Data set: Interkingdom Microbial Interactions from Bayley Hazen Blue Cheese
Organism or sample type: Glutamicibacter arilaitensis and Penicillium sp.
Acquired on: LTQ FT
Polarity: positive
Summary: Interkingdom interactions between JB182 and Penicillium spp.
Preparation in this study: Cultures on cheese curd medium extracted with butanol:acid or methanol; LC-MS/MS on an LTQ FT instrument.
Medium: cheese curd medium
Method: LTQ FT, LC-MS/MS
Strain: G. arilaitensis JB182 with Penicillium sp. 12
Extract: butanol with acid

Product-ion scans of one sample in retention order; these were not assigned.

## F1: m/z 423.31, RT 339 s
313.3860 846
335.3414 989
355.3470 682
359.8374 925
373.6887 582
377.3387 795
391.1322 999
405.4644 533
406.4722 734
414.2517 683

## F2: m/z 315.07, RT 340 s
185.1296 346
212.1895 298
255.0185 376
259.1620 325
269.1710 832
273.0731 297
283.2010 320
293.1169 438
296.3694 830
297.3161 999

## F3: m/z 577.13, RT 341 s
193.0174 667
221.0713 537
281.1896 346
321.2986 999
355.1234 460
385.2026 281
489.0539 251
533.0870 632
545.1954 293
559.3158 424

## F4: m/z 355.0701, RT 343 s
267.0168 999
268.0471 589
284.9061 381
285.8726 284
339.0538 50
340.1099 45

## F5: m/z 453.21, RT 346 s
289.1294 361
319.2657 264
354.9940 387
390.0118 496
391.1452 529
405.0719 362
408.8617 514
421.0533 315
435.1335 999
435.9903 369

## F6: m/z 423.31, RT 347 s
195.2103 206
251.2447 416
261.1774 213
285.2587 178
335.3492 185
347.0790 163
377.1199 169
391.2967 999
405.3236 194
406.2769 931

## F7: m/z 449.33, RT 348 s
289.2473 195
315.6695 196
339.2894 394
361.1994 893
369.3260 190
393.2432 707
427.3967 194
429.1550 200
431.4183 389
433.0778 999

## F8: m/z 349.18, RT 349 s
133.0311 207
163.1100 151
175.2188 172
217.2404 178
261.0270 749
287.0419 168
303.2013 603
305.1264 999
317.3614 206
331.3279 407

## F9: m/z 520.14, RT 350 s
281.0060 300
282.0277 356
435.0345 580
435.8517 344
444.2015 253
453.0570 221
456.8506 999
501.8227 548
503.1889 975
504.1818 371

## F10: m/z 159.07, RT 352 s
56.9532 384
60.9195 79
102.9675 197
117.0325 999
131.0535 227

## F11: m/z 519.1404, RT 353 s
281.1618 146
282.1080 136
299.2192 112
305.2400 93
331.3965 130
431.4424 93
487.3424 210
502.6587 144
503.2747 999
504.1478 161

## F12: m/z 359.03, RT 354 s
268.0750 478
269.0740 779
270.0576 999
271.0180 679
286.8223 431
287.9236 600
295.1845 254
327.1191 516
340.3165 317
341.2043 324
